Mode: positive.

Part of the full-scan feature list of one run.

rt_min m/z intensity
7.45 300.878 1.0e1
7.45 149.937 8.1e0
7.45 188.983 8.1e0
7.45 254.860 6.1e0
7.46 178.995 2.4e1
7.46 267.906 1.6e1
7.46 146.072 5.1e0
7.46 214.184 4.1e0
7.48 130.970 1.4e1
7.48 158.008 1.3e1
7.50 102.976 6.1e0
7.52 102.509 1.8e1
7.52 101.075 1.3e1
7.52 109.518 5.1e0
7.53 181.931 1.6e1
7.53 179.075 6.1e0
7.53 237.890 5.1e0
7.58 245.896 1.2e1
7.58 393.806 3.0e0
7.60 185.992 1.5e1
7.60 153.960 1.4e1
7.60 205.144 1.0e1
7.60 171.152 7.1e0
7.60 255.866 7.1e0
7.60 179.075 6.1e0
7.62 223.073 9.1e0
7.63 109.969 1.3e1
7.63 250.870 9.3e0
7.63 101.161 4.2e0
7.65 187.934 2.5e1
7.65 309.082 9.5e0
7.67 297.094 1.7e1
7.67 124.965 1.5e1
7.67 313.913 1.3e1
7.67 161.967 8.1e0
7.69 142.996 2.5e1
7.69 112.958 1.7e1
7.69 102.012 9.2e0
7.69 295.894 8.1e0
7.70 102.957 7.1e0
7.72 291.229 2.2e1
7.72 181.935 2.1e1
7.72 114.074 4.1e0
7.74 184.930 2.4e1
7.75 114.970 2.2e1
7.75 243.890 1.5e1
7.75 183.932 1.0e1
7.75 219.182 9.1e0
7.75 111.525 7.6e0
7.75 101.071 6.1e0
7.75 100.146 4.1e0
7.77 114.974 2.2e1
7.77 313.913 1.3e1
7.77 103.966 9.1e0
7.79 181.930 1.8e1
7.79 118.964 8.8e0
7.79 329.817 7.8e0
7.80 243.896 1.9e1
7.80 112.962 1.8e1
7.80 185.932 1.5e1
7.80 112.520 5.1e0
7.80 110.950 3.1e0
7.84 189.932 1.4e1
7.84 153.131 1.3e1
7.86 154.972 3.1e1
7.86 109.516 7.5e0
7.87 146.957 1.0e1
7.87 291.892 9.1e0
7.89 119.961 2.2e1
7.89 112.959 1.3e1
7.89 301.863 1.1e1
7.89 144.992 5.1e0
7.91 109.973 1.3e1
7.91 113.943 1.0e1
7.91 102.094 6.1e0
7.91 472.856 5.1e0
7.92 110.981 1.3e1
7.92 149.944 1.3e1
7.92 126.972 1.2e1
7.92 146.070 9.1e0
7.92 253.864 6.1e0
7.92 221.090 5.1e0
7.94 184.935 1.6e1
7.94 159.977 1.1e1
7.96 126.967 1.6e1
7.96 158.007 1.2e1
7.96 161.976 7.1e0
7.96 114.081 4.1e0
7.97 119.962 2.0e1
7.97 178.994 1.9e1
7.97 112.964 1.6e1
7.97 299.876 1.4e1
7.97 153.970 1.2e1
7.97 293.888 8.5e0
7.99 108.518 1.4e1
8.01 142.996 2.1e1
8.01 124.961 1.1e1
8.01 142.965 1.1e1
8.01 521.130 7.1e0
8.01 244.894 6.1e0
8.03 185.929 2.5e1
8.03 185.991 1.1e1
8.04 182.969 2.3e1
8.04 223.995 8.1e0
8.04 111.976 5.1e0
8.04 101.172 3.0e0
8.06 108.966 2.1e1
8.06 185.932 2.1e1
8.06 184.929 1.8e1
8.06 110.975 1.3e1
8.06 101.078 1.2e1
8.08 304.872 1.3e1
8.08 313.917 9.1e0
8.09 297.092 1.4e1
8.09 149.028 9.1e0
8.09 272.881 6.1e0
8.11 141.993 1.5e1
8.11 153.132 9.1e0
8.11 165.987 6.6e0
8.11 411.000 5.1e0
8.13 281.063 9.1e0
8.13 179.077 8.1e0
8.13 100.335 4.1e0
8.16 102.090 4.1e0
8.18 159.974 1.4e1
8.18 102.510 1.4e1
8.20 171.154 1.0e1
8.21 189.931 1.1e1
8.21 111.525 8.1e0
8.25 297.097 1.3e1
8.25 239.898 3.0e0
8.26 187.932 2.0e1
8.26 185.927 1.9e1
8.26 267.901 1.2e1
8.26 183.932 1.0e1
8.28 182.969 2.3e1
8.28 153.961 1.7e1
8.28 223.996 1.4e1
8.28 133.933 4.1e0
8.30 243.891 1.8e1
8.30 293.887 1.4e1
8.30 193.160 6.1e0
8.30 446.787 4.5e0
8.31 116.975 1.5e1
8.33 185.990 1.0e1
8.33 103.966 9.0e0
8.33 158.156 6.1e0
8.35 100.962 2.2e1
8.35 290.244 9.1e0
8.35 254.875 6.1e0
8.35 101.562 3.2e0
8.37 182.971 2.4e1
8.37 299.868 6.1e0
8.37 101.081 5.1e0
8.37 101.787 3.0e0
8.38 391.291 1.3e1
8.38 443.763 3.4e0
8.38 438.775 3.0e0
8.40 159.972 1.3e1
8.40 146.959 1.0e1
8.40 102.506 8.1e0
8.42 118.963 1.1e1
8.42 102.013 7.1e0
8.42 276.217 5.1e0
8.43 178.998 1.9e1
8.43 130.969 1.7e1
8.43 109.970 1.5e1
8.43 199.190 3.0e0
8.45 108.966 2.3e1
8.45 151.103 1.7e1
8.45 153.963 1.6e1
8.45 114.954 1.1e1
8.45 116.973 9.9e0
8.45 101.103 6.6e0
8.45 114.076 4.1e0
8.47 108.519 1.2e1
8.47 297.089 1.1e1
8.47 293.901 8.1e0
8.48 157.000 1.0e1
8.50 187.931 3.0e1
8.50 185.930 2.3e1
8.50 100.958 1.9e1
8.50 158.005 1.3e1
8.50 105.076 6.1e0
8.52 112.019 3.1e1
8.52 181.933 1.5e1
8.54 391.297 1.4e1
8.54 147.955 1.4e1
8.54 161.978 7.1e0
8.54 298.087 6.1e0
8.54 257.865 4.6e0
8.55 125.969 2.9e1
8.55 245.893 1.5e1
8.55 110.979 1.3e1
8.55 474.271 5.1e0
8.55 248.879 4.1e0
8.57 196.001 8.1e0
8.57 250.861 7.1e0
8.57 113.018 6.5e0
8.57 146.071 6.1e0
